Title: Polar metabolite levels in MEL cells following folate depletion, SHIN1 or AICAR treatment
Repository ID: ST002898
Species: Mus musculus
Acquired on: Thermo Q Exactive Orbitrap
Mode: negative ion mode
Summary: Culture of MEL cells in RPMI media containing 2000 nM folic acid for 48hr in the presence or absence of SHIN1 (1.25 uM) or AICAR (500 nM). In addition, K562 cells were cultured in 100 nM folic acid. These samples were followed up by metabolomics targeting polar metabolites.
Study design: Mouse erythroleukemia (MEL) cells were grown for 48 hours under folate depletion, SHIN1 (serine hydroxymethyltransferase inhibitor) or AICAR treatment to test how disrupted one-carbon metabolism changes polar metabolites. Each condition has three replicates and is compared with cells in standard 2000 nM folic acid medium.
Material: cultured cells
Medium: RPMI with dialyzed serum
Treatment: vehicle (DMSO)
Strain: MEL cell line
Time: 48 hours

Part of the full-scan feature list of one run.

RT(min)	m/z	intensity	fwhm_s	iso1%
7.73	105.015	2.7e6	14	-
7.77	206.030	6.8e6	25	7
7.81	350.073	2.6e6	41	18
7.85	275.040	1.3e6	16	-
7.89	105.019	1.0e8	7	-
7.89	320.043	3.5e6	18	11
7.92	87.020	6.5e6	14	2
7.92	233.030	3.0e6	16	8
7.92	347.042	1.3e6	11	8
7.96	115.003	2.0e6	11	-
8.00	330.046	1.1e7	16	13
8.00	88.004	9.5e6	9	-
8.00	190.035	7.0e6	25	-
8.00	130.014	5.8e6	25	4
8.08	147.030	1.2e6	32	-
8.11	88.004	1.2e7	9	2
8.11	261.025	1.1e7	16	10
8.11	249.042	9.1e6	21	8
8.11	287.021	4.8e6	11	10
8.11	202.035	2.8e6	46	9
8.11	248.045	2.4e6	21	-
8.11	170.993	1.6e6	16	6
8.11	127.003	1.6e6	16	-
8.11	403.555	1.5e6	16	33
8.11	323.042	1.3e6	18	-
8.11	286.025	1.3e6	11	-
8.11	204.015	1.1e6	18	-
8.15	129.019	5.0e6	16	-
8.15	345.027	2.8e6	11	-
8.15	115.003	2.8e6	16	-
8.15	277.037	1.3e6	23	-
8.15	355.011	1.3e6	9	-
8.19	173.009	2.8e8	18	7
8.19	317.032	2.4e7	11	12
8.19	142.998	1.7e7	18	5
8.19	316.035	6.1e6	11	-
8.19	103.003	3.9e6	9	-
8.19	124.988	2.8e6	18	-
8.19	335.042	2.3e6	16	13
8.19	116.983	1.8e6	23	-
8.19	287.051	1.6e6	16	-
8.19	351.002	1.4e6	11	-
8.19	133.014	1.2e6	25	-
8.23	307.047	1.4e7	14	11
8.23	154.998	8.1e6	30	-
8.23	94.980	5.1e6	59	-
8.23	306.051	4.1e6	11	-
8.23	128.983	2.5e6	18	-
8.23	170.052	1.5e6	11	-
8.30	201.051	1.4e7	14	7
8.30	75.008	6.0e6	9	-
8.30	117.019	2.7e6	9	-
8.34	163.025	2.4e7	16	5
8.34	103.003	5.7e6	11	-
8.34	211.001	5.4e6	11	-
8.34	135.011	1.6e6	9	-
8.34	207.051	1.4e6	9	-
8.34	309.063	1.3e6	14	-
8.38	165.040	1.4e7	11	-
8.38	135.023	8.9e6	14	-
8.38	391.000	3.1e6	16	-
8.38	135.044	2.5e6	16	-
8.38	187.024	1.9e6	25	-
8.38	135.001	1.2e6	16	-
8.42	245.043	1.3e7	11	-
8.42	293.049	1.1e7	18	8
8.42	135.070	4.7e6	16	-
8.42	135.038	4.6e6	9	-
8.42	135.039	3.1e6	16	-
8.42	135.014	2.4e6	11	-
8.46	135.030	4.4e9	14	4
8.46	271.067	6.4e7	11	9
8.46	313.023	4.1e7	16	8
8.46	431.050	3.1e7	11	16
8.46	295.012	3.0e7	11	9
8.46	75.009	2.4e7	14	-
8.46	89.024	1.0e7	16	-
8.46	279.036	3.7e6	18	-
8.46	486.109	1.2e6	16	-
8.49	279.052	5.5e8	18	9
8.49	278.056	1.4e8	18	-
8.49	135.048	2.6e6	14	-
8.49	130.998	1.7e6	14	-
8.53	315.056	2.5e6	11	-
8.57	281.051	4.1e7	9	10
8.57	96.970	1.1e7	9	-
8.57	192.988	1.5e6	7	-
8.61	71.014	2.7e6	25	-
8.61	144.006	2.3e6	16	-
8.61	145.004	1.6e6	9	-
8.61	144.967	1.2e6	9	-
8.64	145.014	1.0e9	14	6
8.64	291.035	3.4e7	9	11
8.64	115.003	2.4e7	14	4
8.64	180.991	1.8e7	11	6
8.64	105.019	1.7e7	16	4
8.64	96.970	1.4e7	9	-
8.64	214.996	6.3e6	14	-
8.64	98.967	5.7e6	16	-
8.64	289.037	5.0e6	11	11
8.64	87.009	4.4e6	14	-
8.64	99.009	2.8e6	18	-
8.64	323.042	2.6e6	39	-
8.64	197.807	2.6e6	11	-
8.64	216.993	2.4e6	9	-
8.64	249.042	2.0e6	9	-
8.64	195.810	1.9e6	11	-
8.64	196.985	1.3e6	9	-
8.64	202.972	1.1e6	9	-
8.68	191.019	1.6e7	16	7
8.68	129.019	1.1e7	11	5
8.68	335.042	1.1e7	14	12
8.68	334.046	2.7e6	14	-
8.68	391.032	2.6e6	9	-
8.68	128.035	2.0e6	20	-
8.68	145.024	1.4e6	11	-
8.68	383.046	1.3e6	9	-
8.68	215.032	1.2e6	11	-
8.72	134.046	1.1e6	14	-
8.76	118.051	1.1e6	7	-
8.80	275.040	3.3e6	18	11
8.80	153.019	1.6e6	11	-
8.80	174.040	1.5e6	27	8
8.80	128.983	1.2e6	39	-
8.80	207.051	1.2e6	11	-
8.83	161.009	5.4e6	36	5
8.83	89.024	3.0e6	32	4
8.87	201.051	2.3e7	14	8
8.87	345.074	5.8e6	9	12
8.87	153.019	2.6e6	11	7
8.87	141.030	2.4e6	11	-
8.87	154.062	1.5e6	14	7
8.87	315.056	1.5e6	20	-
8.87	350.072	1.4e6	14	-
8.87	344.078	1.4e6	11	-
8.91	171.006	2.0e7	14	3
8.91	318.096	1.8e7	14	10
8.91	88.040	7.3e6	9	-
8.91	128.035	1.5e6	14	-
8.91	375.085	1.1e6	14	14
8.95	130.051	2.4e7	14	5
8.95	256.095	3.9e6	14	8
8.95	197.022	3.3e6	14	7
8.95	292.072	1.4e6	18	-
8.98	165.040	4.1e7	14	5
8.98	309.063	2.5e7	14	10
8.98	339.074	9.9e6	11	12
8.98	308.067	6.3e6	14	-
9.02	155.994	8.8e6	14	6
9.02	338.077	2.4e6	11	-
9.06	353.053	1.1e6	16	15
9.10	318.083	1.4e6	61	14
9.10	147.030	1.3e6	36	-
9.13	185.020	5.1e6	14	7
9.13	113.035	3.8e6	14	-
9.21	346.056	1.4e6	14	12
9.25	304.067	7.8e6	16	12
9.29	145.062	2.5e7	11	5
9.29	319.047	3.8e6	11	9
9.29	115.003	2.8e6	9	-
9.29	128.035	2.7e6	14	6
9.29	127.051	1.5e6	11	-
9.29	367.052	1.2e6	11	9
9.33	662.103	7.7e6	14	24
9.33	540.053	3.7e6	14	18
9.33	218.067	1.2e6	11	9
9.36	838.138	1.3e6	11	25
9.40	175.024	2.0e8	14	7
9.40	131.046	2.4e7	11	4
9.40	115.003	4.1e6	9	5
9.40	113.035	3.2e6	9	-
9.40	174.017	3.0e6	18	-
9.40	351.057	1.4e6	14	-
9.44	362.036	3.5e7	14	13
9.44	359.042	2.9e6	11	17
9.44	175.016	1.3e6	9	-
9.48	185.994	1.6e6	16	-
9.48	186.011	1.1e6	11	-
9.51	186.004	2.6e8	16	7
9.51	114.019	1.0e8	14	4
9.51	86.025	5.8e6	14	3
9.51	141.007	4.6e6	14	7
9.51	142.014	3.2e6	14	6
9.55	373.016	2.6e7	14	13
9.55	394.998	3.2e6	16	14
9.55	207.986	1.5e6	16	-
9.59	389.011	2.0e6	14	13
9.67	173.020	1.1e6	14	-
9.70	306.076	2.3e7	14	11
9.70	104.035	2.2e6	7	-
9.70	74.025	1.9e6	11	-
9.70	134.047	1.6e6	11	6
9.74	318.046	1.4e7	14	13
9.74	214.048	6.6e6	14	6
9.74	193.035	4.0e6	18	8
9.78	279.052	3.5e6	9	-
9.78	203.019	2.4e6	16	6
9.78	146.039	2.0e6	11	-
9.82	146.046	3.4e8	11	6
9.82	128.035	4.3e7	11	5
